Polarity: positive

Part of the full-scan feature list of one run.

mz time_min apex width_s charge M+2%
553.551 16.19 3.2e1 6 - -
510.499 16.19 2.9e1 3 - -
319.305 16.19 2.9e1 3 - -
549.522 16.19 2.8e1 3 - -
570.592 16.19 2.5e1 7 - -
544.499 16.19 2.3e1 5 - -
518.473 16.19 1.8e1 8 - -
466.434 16.19 1.6e1 4 - -
142.996 16.19 1.6e1 7 - -
291.256 16.19 1.2e1 6 - -
524.524 16.19 4.8e1 22 - -
605.582 16.19 4.5e1 11 - -
548.518 16.19 4.2e1 8 - -
686.647 16.19 3.3e1 4 - -
498.509 16.19 2.2e1 4 - -
714.680 16.19 2.1e1 5 - -
612.640 16.19 1.9e1 3 - -
928.260 16.19 1.2e1 7 - -
631.603 16.20 2.9e1 10 - -
539.538 16.20 2.8e1 9 - -
533.487 16.20 2.0e1 4 - -
514.533 16.20 1.7e1 4 - -
459.339 16.20 1.3e1 4 - -
706.724 16.21 3.2e1 3 - -
645.613 16.21 3.0e1 5 - -
600.554 16.21 2.8e1 9 - -
537.521 16.21 2.8e1 4 - -
385.291 16.21 2.2e1 3 - -
556.473 16.21 1.5e1 5 - -
744.724 16.21 1.5e1 6 - -
621.423 16.21 1.2e1 3 - -
674.662 16.22 3.5e1 3 - -
704.698 16.22 3.2e1 4 - -
615.566 16.22 3.0e1 8 - -
670.630 16.22 2.8e1 3 - -
480.453 16.22 1.8e1 4 - -
533.374 16.22 1.5e1 5 - -
406.333 16.23 4.4e1 8 - -
366.331 16.23 1.1e1 2 - -
595.594 16.24 4.1e1 2 - -
684.637 16.24 2.9e1 9 - -
523.504 16.24 2.6e1 11 - -
445.319 16.24 2.5e1 3 - -
691.520 16.24 1.6e1 5 - -
557.467 16.24 1.4e1 3 - -
644.617 16.24 5.0e1 4 - -
658.616 16.24 4.3e1 3 - -
526.536 16.24 4.2e1 7 - -
678.690 16.24 4.1e1 13 - -
560.523 16.24 3.5e1 11 - -
629.582 16.24 3.0e1 7 - -
357.273 16.24 2.8e1 5 - -
656.600 16.24 2.6e1 5 - -
384.348 16.24 2.5e1 3 - -
597.624 16.24 2.5e1 8 - -
728.714 16.24 1.6e1 5 - -
607.595 16.25 4.5e1 16 - -
593.589 16.25 4.3e1 10 - -
659.623 16.25 4.0e1 9 - -
577.557 16.25 3.9e1 8 - -
182.194 16.25 3.8e1 10 - -
702.696 16.25 3.3e1 4 - -
668.638 16.25 3.0e1 3 - -
639.664 16.25 2.8e1 10 - -
572.503 16.25 2.7e1 5 - -
570.481 16.25 2.6e1 4 - -
529.432 16.25 1.6e1 5 - -
783.704 16.25 1.1e1 5 - -
562.535 16.26 4.9e1 4 - -
635.631 16.26 4.2e1 10 - -
581.582 16.26 4.1e1 3 - -
623.629 16.26 3.8e1 4 - -
579.574 16.26 3.7e1 6 - -
243.889 16.26 2.8e1 5 - -
736.729 16.26 2.1e1 4 - -
443.336 16.26 1.9e1 4 - -
616.587 16.27 4.6e1 10 - -
589.543 16.27 3.5e1 4 - -
569.583 16.27 2.7e1 2 - -
716.697 16.27 2.6e1 3 1 -
671.637 16.27 2.5e1 5 - -
633.156 16.27 2.2e1 4 - -
434.335 16.27 2.1e1 4 - -
182.965 16.27 1.9e1 6 - -
611.518 16.27 1.9e1 4 - -
136.026 16.27 1.9e1 17 - -
440.364 16.27 1.3e1 6 - -
638.658 16.28 4.0e1 8 - -
595.608 16.28 3.9e1 3 - -
652.663 16.28 3.8e1 6 - -
551.543 16.28 3.7e1 13 - -
658.629 16.28 3.7e1 9 - -
642.593 16.28 3.1e1 6 - -
673.642 16.28 2.8e1 8 - -
542.570 16.28 2.3e1 4 - -
102.130 16.28 2.2e1 27 - -
497.495 16.28 2.0e1 5 - -
245.885 16.28 1.7e1 4 - -
545.473 16.28 1.4e1 6 - -
754.691 16.29 1.7e1 5 - -
